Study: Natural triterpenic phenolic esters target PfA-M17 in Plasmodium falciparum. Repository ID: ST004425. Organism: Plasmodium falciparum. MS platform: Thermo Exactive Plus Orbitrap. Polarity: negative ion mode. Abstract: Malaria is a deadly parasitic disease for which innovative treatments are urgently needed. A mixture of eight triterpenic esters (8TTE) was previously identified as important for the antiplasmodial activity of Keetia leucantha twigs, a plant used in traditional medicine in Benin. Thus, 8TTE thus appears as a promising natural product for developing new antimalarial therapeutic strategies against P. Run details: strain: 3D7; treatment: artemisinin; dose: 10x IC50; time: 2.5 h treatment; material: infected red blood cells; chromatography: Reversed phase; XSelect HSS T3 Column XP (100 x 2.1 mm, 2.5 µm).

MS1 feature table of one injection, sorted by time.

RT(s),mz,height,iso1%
1203,492.379,5.2e5,-
1203,407.326,4.7e5,-
1203,385.342,4.5e5,-
1203,637.562,3.8e5,-
1203,411.357,3.3e6,26
1203,347.233,1.3e6,24
1203,407.254,9.1e5,-
1203,553.420,4.5e5,-
1203,313.165,4.1e5,-
1203,562.420,3.7e5,-
1204,335.269,2.5e6,23
1204,449.300,1.6e6,26
1204,315.228,1.5e6,-
1204,297.253,1.4e6,16
1204,304.167,1.2e6,-
1204,280.210,1.2e6,-
1204,345.238,1.2e6,-
1204,526.384,1.0e6,35
1204,375.248,7.6e5,-
1204,447.334,6.9e5,-
1204,495.342,6.9e5,-
1204,671.567,6.5e5,-
1204,371.246,6.4e5,-
1204,424.269,4.7e5,-
1204,349.285,4.4e5,-
1204,306.164,4.0e5,-
1204,569.451,3.8e5,-
1204,333.230,8.7e5,-
1204,344.198,8.4e5,-
1204,471.378,5.9e5,-
1204,276.196,4.7e5,-
1204,579.447,3.9e5,-
1205,264.196,3.4e6,19
1205,465.368,1.9e6,-
1205,320.199,1.4e6,-
1205,258.196,9.4e5,-
1205,417.274,5.1e5,-
1205,322.196,4.9e5,-
1206,288.217,1.7e6,17
1206,372.285,1.6e6,19
1206,326.196,8.3e5,-
1206,493.326,7.4e5,-
1206,298.237,6.0e5,-
1206,431.290,5.8e5,-
1206,433.269,5.5e5,-
1206,432.285,4.1e5,-
1206,351.300,4.1e5,-
1206,321.254,4.0e5,-
1206,331.215,3.8e5,-
1206,564.436,3.7e5,-
1206,358.258,3.4e6,18
1206,479.383,2.3e6,30
1206,358.270,1.2e6,-
1206,430.279,5.6e5,-
1206,454.335,4.7e5,-
1206,402.248,4.6e5,-
1206,269.211,3.9e5,-
1207,365.279,3.4e6,25
1207,592.430,7.1e5,-
1207,327.264,4.8e5,-
1208,361.269,2.7e6,19
1208,287.233,3.8e5,-
1208,401.256,1.7e6,21
1208,461.300,1.3e6,29
1208,398.217,4.0e5,-
1209,373.233,1.3e6,-
1209,341.279,9.2e5,-
1209,430.327,7.3e5,-
1209,301.248,6.9e5,-
1209,316.248,4.4e5,-
1209,469.290,3.7e5,-
1209,334.285,3.8e6,21
1209,465.295,1.3e6,-
1209,346.237,1.1e6,-
1209,511.373,7.7e5,31
1209,261.196,6.6e5,-
1209,297.206,5.9e5,-
1209,352.262,4.0e5,-
1210,370.260,3.6e6,13
1210,262.180,2.8e6,17
1210,251.175,6.8e5,-
1210,350.280,6.2e5,-
1210,268.227,4.6e5,-
1210,422.337,3.9e5,-
1210,636.493,3.9e5,-
1210,296.222,2.3e6,17
1210,338.269,1.5e6,21
1210,313.212,1.5e6,17
1210,386.290,9.0e5,-
1210,433.343,8.4e5,-
1210,265.191,7.6e5,-
1210,448.305,7.2e5,-
1210,567.435,6.2e5,-
1210,445.352,5.0e5,-
1210,454.352,4.5e5,-
1210,307.202,4.4e5,-
1210,323.269,3.7e5,-
1211,318.183,4.0e6,18
1211,371.290,3.8e6,20
1211,453.295,1.8e6,28
1211,328.248,1.4e6,22
1211,378.263,1.4e6,24
1211,484.374,1.2e6,23
1211,654.540,9.5e5,49
1211,455.420,6.5e5,-
1211,311.269,6.2e5,-
1211,424.305,5.2e5,-
1211,447.285,4.8e5,-
1211,609.518,4.8e5,-
1211,460.330,4.3e5,-
1211,329.279,4.2e5,-
1211,509.357,2.2e6,31
1211,554.524,1.8e6,33
1211,361.248,1.2e6,-
1211,434.289,1.1e6,26
1211,322.238,1.0e6,-
1211,429.368,7.9e5,-
1211,391.259,7.5e5,-
1211,312.181,6.4e5,-
1211,320.306,6.2e5,-
1211,400.232,5.6e5,-
1211,497.394,4.5e5,-
1211,346.275,3.9e5,-
1211,513.389,3.8e5,-
1212,405.274,1.7e6,26
1212,380.327,7.3e5,-
1212,330.263,7.1e5,-
1212,482.358,7.1e5,-
1212,339.300,6.5e5,-
1212,596.425,5.8e5,-
1212,464.300,5.6e5,-
1212,255.207,5.4e5,-
1212,424.353,5.1e5,-
1212,479.347,4.9e5,-
1212,503.393,4.5e5,-
1212,326.220,4.5e5,-
1212,286.237,4.2e5,-
1213,429.295,3.5e6,23
1213,465.368,3.5e6,31
1213,398.289,9.3e5,-
1213,469.435,6.4e5,-
1213,457.326,5.4e5,-
1213,362.232,3.7e5,-
1213,412.269,2.1e6,22
1213,405.251,1.6e6,-
1213,380.243,1.5e6,26
1213,277.227,8.7e5,-
1213,515.331,6.9e5,-
1213,491.287,4.6e5,-
1213,407.248,4.5e5,-
1213,368.290,3.9e5,-
1213,328.229,3.8e5,-
1214,533.430,3.7e6,37
1214,408.274,3.1e6,24
1214,435.284,2.8e6,26
1214,401.300,2.5e6,22
1214,337.285,1.1e6,-
1214,386.301,1.0e6,-
1214,497.321,7.4e5,-
1214,447.321,6.3e5,-
1214,408.310,5.0e5,-
1214,362.252,4.9e5,-
1214,438.304,4.4e5,-
1214,593.524,4.2e5,-
1214,481.399,3.7e5,-
1215,302.188,2.4e6,20
1215,345.230,2.0e6,15
1215,313.248,1.7e6,17
1215,473.277,1.6e6,24
1215,553.420,1.2e6,36
1215,252.159,1.2e6,-
1215,390.264,1.2e6,24
1215,310.238,1.0e6,-
1215,373.261,1.0e6,-
1215,493.363,9.0e5,33
1215,551.477,4.6e5,-
1215,459.367,4.2e5,-
1215,640.488,9.8e5,38
1215,389.264,9.4e5,-
1215,622.477,7.3e5,-
1215,444.306,5.9e5,-
1216,580.467,1.2e6,28
1216,582.446,8.5e5,38
1216,708.514,7.4e5,-
1217,463.316,3.9e6,26
1217,371.253,2.7e6,-
1217,570.446,2.6e6,33
1217,624.493,2.3e6,37
1217,387.285,1.9e6,24
1217,469.326,1.4e6,30
1217,347.232,1.1e6,27
1217,439.271,9.0e5,-
1217,375.234,7.7e5,-
1217,360.252,5.2e5,-
1217,356.279,5.0e5,-
1217,674.508,5.0e5,-
1217,347.209,4.3e5,-
1217,685.582,4.0e5,-
1217,350.232,2.9e6,21
1217,437.300,1.6e6,-
